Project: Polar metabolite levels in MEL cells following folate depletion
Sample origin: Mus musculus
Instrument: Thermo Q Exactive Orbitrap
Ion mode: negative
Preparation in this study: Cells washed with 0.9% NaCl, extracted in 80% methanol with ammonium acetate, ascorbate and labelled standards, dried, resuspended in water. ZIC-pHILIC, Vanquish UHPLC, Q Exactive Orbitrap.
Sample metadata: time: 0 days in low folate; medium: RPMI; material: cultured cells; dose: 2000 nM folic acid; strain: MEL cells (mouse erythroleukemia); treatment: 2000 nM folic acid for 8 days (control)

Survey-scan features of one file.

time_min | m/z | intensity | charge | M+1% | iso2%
5.99 | 107.934 | 4.3e4 | - | - | -
6.02 | 89.022 | 4.8e5 | - | - | -
6.02 | 210.983 | 2.1e5 | - | - | -
6.02 | 130.083 | 1.5e5 | - | - | -
6.02 | 127.898 | 5.7e4 | - | - | -
6.02 | 156.006 | 3.7e4 | - | - | -
6.04 | 89.047 | 1.7e5 | - | - | -
6.04 | 132.092 | 1.3e5 | - | - | -
6.04 | 217.036 | 9.0e4 | - | - | -
6.04 | 130.095 | 6.8e4 | - | - | -
6.04 | 274.021 | 5.7e4 | - | - | -
6.07 | 352.090 | 1.4e5 | - | - | -
6.07 | 130.039 | 6.1e4 | - | - | -
6.07 | 289.046 | 5.5e4 | - | - | -
6.07 | 164.979 | 4.7e4 | - | - | -
6.07 | 97.041 | 3.9e4 | - | - | -
6.07 | 226.182 | 3.8e4 | - | - | -
6.07 | 91.745 | 3.3e4 | - | - | -
6.09 | 89.053 | 1.7e5 | - | - | -
6.09 | 128.033 | 5.9e4 | - | - | -
6.09 | 196.026 | 3.6e4 | - | - | -
6.09 | 275.003 | 3.5e4 | - | - | -
6.09 | 155.023 | 3.1e4 | - | - | -
6.11 | 267.074 | 1.2e5 | - | - | -
6.11 | 126.020 | 1.0e5 | - | - | -
6.11 | 253.145 | 4.2e4 | - | - | -
6.14 | 89.002 | 1.8e5 | - | - | -
6.16 | 135.030 | 5.4e5 | - | - | -
6.18 | 133.032 | 1.3e5 | - | - | -
6.18 | 198.022 | 7.2e4 | - | - | -
6.18 | 272.945 | 6.2e4 | - | - | -
6.18 | 113.996 | 5.4e4 | - | - | -
6.21 | 199.013 | 2.4e5 | - | - | -
6.21 | 213.002 | 1.8e5 | - | - | -
6.21 | 237.077 | 5.5e4 | - | - | -
6.21 | 332.985 | 5.0e4 | - | - | -
6.23 | 256.992 | 1.5e5 | - | - | -
6.23 | 125.900 | 1.2e5 | - | - | -
6.23 | 232.047 | 1.1e5 | - | - | -
6.23 | 151.002 | 1.1e5 | - | - | -
6.23 | 228.010 | 1.0e5 | - | - | -
6.23 | 121.032 | 9.8e4 | - | - | -
6.23 | 159.030 | 8.2e4 | - | - | -
6.23 | 327.058 | 7.9e4 | - | - | -
6.23 | 383.035 | 6.8e4 | - | - | -
6.23 | 352.214 | 6.4e4 | - | - | -
6.23 | 128.980 | 6.3e4 | - | - | -
6.23 | 118.023 | 6.0e4 | - | - | -
6.23 | 325.042 | 5.1e4 | - | - | -
6.23 | 274.981 | 4.5e4 | - | - | -
6.26 | 88.997 | 2.0e5 | - | - | -
6.26 | 89.047 | 1.5e5 | - | - | -
6.26 | 86.033 | 9.6e4 | - | - | -
6.26 | 156.031 | 8.9e4 | - | - | -
6.26 | 325.019 | 7.1e4 | - | - | -
6.26 | 396.350 | 7.0e4 | - | - | -
6.28 | 89.028 | 3.8e5 | - | - | -
6.28 | 226.013 | 2.1e5 | - | - | -
6.28 | 349.032 | 1.5e5 | - | - | -
6.28 | 384.031 | 9.4e4 | - | - | -
6.28 | 316.049 | 8.2e4 | - | - | -
6.28 | 212.018 | 7.7e4 | - | - | -
6.28 | 372.027 | 7.3e4 | - | - | -
6.28 | 384.098 | 6.9e4 | - | - | -
6.28 | 89.034 | 6.1e4 | - | - | -
6.28 | 128.971 | 6.0e4 | - | - | -
6.28 | 354.961 | 5.1e4 | - | - | -
6.28 | 390.982 | 4.2e4 | - | - | -
6.30 | 115.021 | 4.3e5 | - | - | -
6.30 | 193.024 | 2.8e5 | - | - | -
6.30 | 133.015 | 1.5e5 | - | - | -
6.30 | 275.058 | 1.5e5 | - | - | -
6.30 | 190.008 | 1.3e5 | - | - | -
6.30 | 287.006 | 9.4e4 | - | - | -
6.30 | 149.048 | 8.4e4 | - | - | -
6.30 | 192.041 | 7.5e4 | - | - | -
6.30 | 377.055 | 7.4e4 | - | - | -
6.30 | 152.036 | 7.2e4 | - | - | -
6.30 | 429.153 | 6.1e4 | - | - | -
6.30 | 129.059 | 5.6e4 | - | - | -
6.30 | 309.045 | 4.2e4 | - | - | -
6.33 | 409.044 | 4.5e5 | - | - | -
6.33 | 71.014 | 4.4e5 | - | - | -
6.33 | 288.054 | 3.6e5 | - | - | -
6.33 | 306.052 | 3.3e5 | - | - | -
6.33 | 369.009 | 3.3e5 | 1 | 16 | -
6.33 | 255.013 | 2.6e5 | - | - | -
6.33 | 261.043 | 2.5e5 | - | - | -
6.33 | 235.035 | 2.4e5 | - | - | -
6.33 | 118.015 | 2.0e5 | - | - | -
6.33 | 217.017 | 1.9e5 | - | - | -
6.33 | 172.026 | 1.8e5 | - | - | -
6.33 | 129.024 | 1.4e5 | - | - | -
6.33 | 305.033 | 1.1e5 | - | - | -
6.33 | 204.086 | 1.1e5 | - | - | -
6.33 | 211.009 | 9.4e4 | - | - | -
6.33 | 154.948 | 9.2e4 | - | - | -
6.33 | 389.018 | 8.2e4 | - | - | -
6.33 | 251.041 | 7.6e4 | - | - | -
6.33 | 191.031 | 7.5e4 | - | - | -
